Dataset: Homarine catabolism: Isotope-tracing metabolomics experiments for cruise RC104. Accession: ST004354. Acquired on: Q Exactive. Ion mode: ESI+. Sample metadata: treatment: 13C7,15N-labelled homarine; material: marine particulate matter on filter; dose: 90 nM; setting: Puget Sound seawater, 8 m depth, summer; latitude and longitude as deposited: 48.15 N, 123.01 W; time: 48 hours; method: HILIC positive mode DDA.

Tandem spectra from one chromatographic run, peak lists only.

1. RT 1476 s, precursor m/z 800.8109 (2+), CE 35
128.9537(0.666)
446.8464(0.027)
552.8106(1.000)
553.3124(0.024)
764.7396(0.027)
870.7038(0.032)
976.6677(0.208)

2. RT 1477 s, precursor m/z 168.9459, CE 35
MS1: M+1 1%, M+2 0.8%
128.9536(1.000)

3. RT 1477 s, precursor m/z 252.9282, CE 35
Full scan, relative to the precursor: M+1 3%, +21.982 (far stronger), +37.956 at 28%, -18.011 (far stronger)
128.9536(1.000)
146.9256(0.050)
214.1917(0.025)
226.9361(0.033)
234.9176(0.075)

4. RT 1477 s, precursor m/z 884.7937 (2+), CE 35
128.9536(0.657)
446.8462(0.043)
552.8105(0.396)
592.8030(1.000)
605.7925(0.672)
606.2946(0.046)
764.7395(0.025)
870.7037(0.048)
976.6674(0.037)
1082.6316(0.284)

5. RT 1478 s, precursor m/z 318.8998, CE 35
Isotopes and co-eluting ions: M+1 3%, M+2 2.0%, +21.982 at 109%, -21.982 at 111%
128.9536(1.000)
234.9176(0.052)
274.9101(0.266)

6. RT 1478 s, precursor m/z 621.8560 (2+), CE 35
128.9536(1.000)
213.8562(0.076)
213.8692(0.026)
413.8600(0.933)
414.3627(0.040)
552.8101(0.046)
658.7750(0.282)
698.7672(0.302)

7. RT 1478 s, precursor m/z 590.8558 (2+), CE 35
128.9536(1.000)
413.8599(0.598)
414.3616(0.031)
552.8096(0.024)
658.7744(0.234)
698.7672(0.278)

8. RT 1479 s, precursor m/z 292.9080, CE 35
128.9535(1.000)
146.9255(0.092)
226.9363(0.087)
292.9078(0.210)

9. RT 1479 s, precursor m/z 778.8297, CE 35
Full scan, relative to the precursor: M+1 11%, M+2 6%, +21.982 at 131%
128.9536(0.583)
340.8818(0.090)
446.8460(0.296)
486.8386(1.000)
504.8494(0.059)

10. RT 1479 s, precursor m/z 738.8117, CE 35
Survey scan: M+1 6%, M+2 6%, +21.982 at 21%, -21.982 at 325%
128.9537(1.000)
552.8106(0.399)

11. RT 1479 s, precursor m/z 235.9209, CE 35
62.9824(0.025)
128.9537(0.977)
129.9571(1.000)
235.9212(0.023)

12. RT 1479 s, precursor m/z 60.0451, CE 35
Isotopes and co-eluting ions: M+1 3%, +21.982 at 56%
60.0451(1.000)

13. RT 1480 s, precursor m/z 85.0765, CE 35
58.0659(0.190)
68.0502(0.105)
85.0766(1.000)

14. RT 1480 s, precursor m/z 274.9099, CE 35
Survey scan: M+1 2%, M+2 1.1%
128.9536(1.000)
234.9177(0.057)
274.9101(0.076)

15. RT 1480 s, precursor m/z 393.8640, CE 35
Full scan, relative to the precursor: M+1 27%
62.9825(0.029)
128.9536(1.000)

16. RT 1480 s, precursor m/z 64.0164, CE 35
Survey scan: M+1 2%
53.0843(0.815)
55.2809(0.815)
57.3592(0.955)
57.3710(1.000)
59.5999(0.967)
60.2402(0.831)
61.8126(0.777)
61.8856(0.997)
61.9593(0.793)

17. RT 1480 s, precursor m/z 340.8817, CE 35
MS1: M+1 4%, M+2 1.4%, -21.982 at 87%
128.9536(1.000)
234.9177(0.087)
340.8818(0.122)

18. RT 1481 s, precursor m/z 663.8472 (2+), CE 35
128.9536(0.824)
446.8462(1.000)
447.3477(0.063)
658.7747(0.053)
764.7391(0.345)

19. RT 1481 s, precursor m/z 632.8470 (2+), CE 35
128.9536(0.784)
234.9177(0.027)
340.8819(0.086)
358.8923(0.026)
446.8461(1.000)
464.8574(0.055)
658.7745(0.020)
764.7391(0.127)

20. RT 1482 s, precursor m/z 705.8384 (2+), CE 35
128.9536(0.744)
446.8461(0.144)
466.8424(1.000)
467.3442(0.059)
658.7744(0.084)
764.7389(0.295)
822.7420(0.142)
870.7028(0.062)
910.6943(0.027)

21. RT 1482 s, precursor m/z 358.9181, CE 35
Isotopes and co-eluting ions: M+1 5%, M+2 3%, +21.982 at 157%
128.9535(1.000)
146.9254(0.028)
234.9175(0.053)
340.8817(0.176)

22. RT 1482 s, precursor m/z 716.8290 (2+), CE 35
128.9535(1.000)
340.8818(0.077)
358.8922(0.023)
446.8460(0.409)
464.8570(0.038)
486.8384(0.999)
499.8281(0.345)
504.8490(0.055)
658.7747(0.028)
764.7394(0.046)
870.7027(0.320)
871.7067(0.023)
888.7134(0.079)

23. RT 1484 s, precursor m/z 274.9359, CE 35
128.9536(1.000)
234.9177(0.053)

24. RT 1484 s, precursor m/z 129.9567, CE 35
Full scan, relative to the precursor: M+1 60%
62.9825(0.161)
105.9543(0.005)
129.9570(1.000)

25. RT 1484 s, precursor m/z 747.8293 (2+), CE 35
128.9536(1.000)
213.8997(0.021)
499.8283(0.820)
500.3301(0.052)
658.7752(0.043)
764.7386(0.084)
870.7031(0.524)
871.7078(0.030)
888.7135(0.156)

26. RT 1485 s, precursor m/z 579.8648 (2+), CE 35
128.9536(1.000)
393.8641(0.335)
552.8104(0.030)
658.7747(0.381)

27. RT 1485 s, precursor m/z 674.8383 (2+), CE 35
128.9536(1.000)
144.9275(0.087)
446.8462(0.204)
466.8426(0.949)
467.3445(0.057)
658.7750(0.073)
764.7391(0.344)
800.7588(0.022)
822.7423(0.156)
870.7032(0.071)
910.6973(0.026)

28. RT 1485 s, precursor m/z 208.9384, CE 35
128.9537(1.000)

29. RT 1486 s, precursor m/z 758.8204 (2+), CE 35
128.9536(1.000)
764.7387(0.087)
870.7029(0.199)
888.7139(0.043)
910.6950(0.703)
911.6988(0.043)

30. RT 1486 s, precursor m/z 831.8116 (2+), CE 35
128.9536(0.621)
552.8104(1.000)
553.3124(0.068)
764.7390(0.066)
870.7030(0.077)
976.6672(0.460)
977.6707(0.029)
994.6747(0.027)

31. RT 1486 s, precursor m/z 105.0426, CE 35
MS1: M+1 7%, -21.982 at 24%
53.3867(0.820)
54.4134(0.709)
55.2972(0.829)
55.3896(0.738)
55.3927(0.734)
57.4354(0.688)
59.7113(0.660)
59.7132(0.799)
59.7345(0.722)
60.4630(0.673)
60.8803(0.728)
62.0778(0.688)
63.2469(0.742)
73.1219(1.000)
83.7454(0.997)
92.3576(0.781)
94.2926(0.710)

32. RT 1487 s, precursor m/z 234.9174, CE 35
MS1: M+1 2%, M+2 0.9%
128.9536(1.000)

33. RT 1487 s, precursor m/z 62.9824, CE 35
54.7155(0.013)
58.0420(0.015)
62.9825(1.000)

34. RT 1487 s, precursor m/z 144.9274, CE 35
57.6471(0.015)
62.1152(0.014)
64.4517(0.015)
64.7736(0.015)
67.5787(0.013)
123.7062(0.015)
133.7214(0.013)
144.9275(1.000)

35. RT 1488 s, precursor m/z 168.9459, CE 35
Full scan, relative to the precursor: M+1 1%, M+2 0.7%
128.9536(1.000)

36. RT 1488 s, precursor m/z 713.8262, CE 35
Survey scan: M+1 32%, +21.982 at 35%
62.9825(0.030)
78.9563(1.000)
99.1371(0.023)
122.9456(0.179)
128.9537(0.985)
144.9274(0.335)
151.9105(0.026)
160.9014(0.047)
162.8994(0.029)
229.9259(0.024)
233.9822(0.024)
237.7763(0.030)
244.7621(0.028)
446.8465(0.036)
479.1873(0.029)
496.8194(0.130)
549.6257(0.027)
608.7761(0.083)
674.7482(0.056)

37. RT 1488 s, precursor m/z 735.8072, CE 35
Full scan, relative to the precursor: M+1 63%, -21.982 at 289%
128.9536(0.330)
144.9274(1.000)

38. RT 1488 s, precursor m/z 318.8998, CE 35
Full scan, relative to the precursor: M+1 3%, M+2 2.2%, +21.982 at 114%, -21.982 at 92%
128.9536(1.000)
234.9175(0.057)
274.9100(0.260)

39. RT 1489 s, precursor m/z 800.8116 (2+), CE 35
128.9536(0.628)
446.8463(0.024)
552.8104(1.000)
553.3124(0.025)
764.7391(0.031)
870.7027(0.031)
976.6673(0.201)

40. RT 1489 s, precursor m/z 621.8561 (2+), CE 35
128.9536(1.000)
213.9197(0.113)
413.8602(0.897)
414.3610(0.042)
552.8120(0.031)
658.7749(0.285)
698.7675(0.286)

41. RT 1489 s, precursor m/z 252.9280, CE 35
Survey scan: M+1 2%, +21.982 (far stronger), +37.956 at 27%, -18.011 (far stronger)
128.9537(1.000)
146.9256(0.065)
226.9365(0.032)
234.9179(0.068)

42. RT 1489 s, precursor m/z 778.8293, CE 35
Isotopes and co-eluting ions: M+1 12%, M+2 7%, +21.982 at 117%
128.9536(0.696)
340.8819(0.097)
358.8923(0.029)
446.8464(0.326)
464.8577(0.029)
486.8387(1.000)
504.8495(0.061)

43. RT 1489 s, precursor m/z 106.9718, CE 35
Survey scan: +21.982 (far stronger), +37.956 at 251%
55.0611(0.804)
58.6229(1.000)
61.8538(0.875)
61.9205(0.770)
62.4840(0.804)
69.6599(0.774)
69.8844(0.780)
72.8607(0.930)

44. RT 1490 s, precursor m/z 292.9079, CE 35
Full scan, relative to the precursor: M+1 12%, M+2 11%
128.9536(1.000)
146.9256(0.116)
226.9363(0.090)
292.9079(0.200)

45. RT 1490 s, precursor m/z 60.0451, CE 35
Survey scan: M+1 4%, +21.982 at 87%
60.0452(1.000)

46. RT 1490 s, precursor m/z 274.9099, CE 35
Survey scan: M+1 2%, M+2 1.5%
128.9536(1.000)
234.9177(0.054)
274.9101(0.074)

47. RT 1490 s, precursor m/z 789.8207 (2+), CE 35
128.9536(1.000)
519.8250(0.058)
764.7388(0.100)
870.7035(0.195)
888.7128(0.042)
910.6955(0.777)
911.6992(0.046)

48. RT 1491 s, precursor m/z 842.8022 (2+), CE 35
128.9536(0.669)
572.8065(1.000)
573.3083(0.073)
594.7953(0.029)
764.7388(0.056)
780.7123(0.022)
870.7031(0.135)
888.7136(0.021)
910.6943(0.026)
976.6671(0.331)
1016.6596(0.277)
1082.6312(0.149)

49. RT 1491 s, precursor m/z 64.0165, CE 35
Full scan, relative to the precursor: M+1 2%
50.5381(0.943)
55.9119(1.000)

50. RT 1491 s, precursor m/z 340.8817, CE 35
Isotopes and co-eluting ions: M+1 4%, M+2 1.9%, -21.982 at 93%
128.9536(1.000)
234.9177(0.091)
340.8818(0.129)

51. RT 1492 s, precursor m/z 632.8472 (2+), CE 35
128.9536(0.710)
214.3135(0.023)
234.9177(0.028)
340.8818(0.077)
358.8926(0.023)
446.8461(1.000)
464.8571(0.053)
764.7391(0.105)
